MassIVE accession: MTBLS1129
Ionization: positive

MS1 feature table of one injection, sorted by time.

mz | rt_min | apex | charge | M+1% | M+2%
256.954 | 3.83 | 4.0e3 | - | - | -
872.619 | 3.83 | 2.8e3 | - | - | -
218.974 | 3.84 | 4.6e3 | - | - | -
785.719 | 3.84 | 3.2e3 | - | - | -
787.596 | 3.84 | 2.7e3 | - | - | -
785.049 | 3.85 | 3.5e3 | 3 | 115 | -
389.248 | 3.85 | 3.5e3 | - | - | -
278.024 | 3.85 | 3.3e3 | - | - | -
361.199 | 3.86 | 4.4e3 | - | - | -
409.192 | 3.86 | 1.4e4 | 1 | 19 | -
187.088 | 3.86 | 3.5e3 | - | - | -
409.187 | 3.87 | 1.6e4 | 1 | 17 | -
335.220 | 3.87 | 1.4e4 | 1 | 23 | -
427.198 | 3.87 | 6.4e3 | 1 | 21 | -
126.990 | 3.87 | 5.2e3 | - | - | -
205.099 | 3.87 | 4.9e3 | - | - | -
225.609 | 3.87 | 4.7e3 | - | - | -
455.197 | 3.87 | 3.7e3 | - | - | -
782.560 | 3.87 | 3.6e3 | - | - | -
299.199 | 3.87 | 3.1e3 | - | - | -
241.976 | 3.87 | 3.0e3 | - | - | -
207.095 | 3.89 | 2.7e3 | - | - | -
229.142 | 3.89 | 3.0e3 | - | - | -
236.999 | 3.90 | 5.9e3 | - | - | -
137.986 | 3.90 | 2.8e3 | - | - | -
273.955 | 3.91 | 4.1e3 | - | - | -
783.573 | 3.91 | 2.7e3 | - | - | -
279.092 | 3.91 | 8.7e3 | - | - | -
761.586 | 3.93 | 7.0e3 | 1 | 32 | -
255.010 | 3.93 | 3.6e3 | - | - | -
154.989 | 3.94 | 3.3e3 | - | - | -
256.954 | 3.94 | 3.7e3 | - | - | -
344.872 | 3.94 | 2.9e3 | - | - | -
400.270 | 3.96 | 3.0e3 | - | - | -
255.945 | 3.97 | 1.3e4 | - | - | -
282.903 | 3.97 | 3.8e3 | - | - | -
760.583 | 3.98 | 1.6e4 | - | - | -
412.778 | 3.98 | 3.5e3 | - | - | -
249.918 | 3.98 | 2.8e3 | - | - | -
786.599 | 3.98 | 6.8e3 | - | - | -
399.768 | 3.98 | 6.5e3 | - | - | -
273.951 | 3.99 | 4.0e3 | - | - | -
782.561 | 3.99 | 3.9e3 | 1 | 60 | -
808.588 | 3.99 | 2.7e3 | - | - | -
218.151 | 4.00 | 6.2e3 | - | - | -
218.977 | 4.01 | 3.8e3 | - | - | -
787.598 | 4.01 | 3.7e3 | 1 | 46 | -
188.918 | 4.01 | 1.1e4 | - | - | -
318.878 | 4.01 | 1.0e4 | - | - | -
273.955 | 4.01 | 8.0e3 | - | - | -
231.904 | 4.01 | 7.4e3 | - | - | -
216.951 | 4.01 | 2.9e3 | - | - | -
255.942 | 4.02 | 1.5e4 | - | - | -
257.975 | 4.02 | 4.2e3 | - | - | -
236.070 | 4.04 | 2.7e3 | - | - | -
218.148 | 4.05 | 6.3e3 | - | - | -
782.567 | 4.05 | 3.7e3 | - | - | -
229.139 | 4.06 | 3.9e3 | - | - | -
177.949 | 4.07 | 5.6e3 | - | - | -
787.607 | 4.08 | 3.0e3 | - | - | -
278.024 | 4.09 | 3.1e3 | - | - | -
362.268 | 4.09 | 2.7e3 | - | - | -
199.187 | 4.12 | 5.6e3 | - | - | -
296.116 | 4.13 | 9.5e3 | - | - | -
148.562 | 4.13 | 2.7e3 | - | - | -
279.092 | 4.13 | 8.6e3 | - | - | -
314.126 | 4.13 | 2.8e3 | - | - | -
299.109 | 4.14 | 8.5e3 | - | - | -
278.027 | 4.14 | 3.0e3 | - | - | -
218.151 | 4.15 | 6.1e3 | - | - | -
375.231 | 4.17 | 7.1e3 | - | - | -
368.238 | 4.18 | 4.7e3 | - | - | -
202.015 | 4.19 | 2.8e3 | - | - | -
213.145 | 4.20 | 9.2e3 | - | - | -
393.222 | 4.20 | 4.3e3 | - | - | -
282.907 | 4.20 | 3.5e3 | - | - | -
317.211 | 4.20 | 2.6e3 | - | - | -
335.221 | 4.20 | 3.5e3 | - | - | -
218.151 | 4.21 | 6.8e3 | - | - | -
357.136 | 4.21 | 5.3e3 | - | - | -
278.024 | 4.21 | 3.2e3 | - | - | -
471.182 | 4.21 | 1.1e4 | - | - | -
144.981 | 4.21 | 3.1e3 | - | - | -
202.010 | 4.21 | 2.9e3 | - | - | -
487.151 | 4.21 | 2.8e3 | - | - | -
261.110 | 4.22 | 8.1e3 | - | - | -
126.994 | 4.22 | 5.0e3 | - | - | -
278.027 | 4.22 | 2.8e3 | - | - | -
266.170 | 4.23 | 3.1e3 | - | - | -
226.178 | 4.23 | 5.9e3 | - | - | -
382.152 | 4.24 | 9.9e3 | 1 | 22 | -
307.182 | 4.24 | 3.5e3 | - | - | -
292.073 | 4.25 | 4.9e3 | - | - | -
356.072 | 4.25 | 3.0e3 | - | - | -
273.955 | 4.26 | 3.6e3 | - | - | -
439.162 | 4.27 | 7.7e3 | - | - | -
482.145 | 4.27 | 7.6e3 | - | - | -
483.140 | 4.27 | 3.5e3 | - | - | -
241.973 | 4.27 | 2.7e3 | - | - | -
88.020 | 4.27 | 9.0e3 | - | - | -
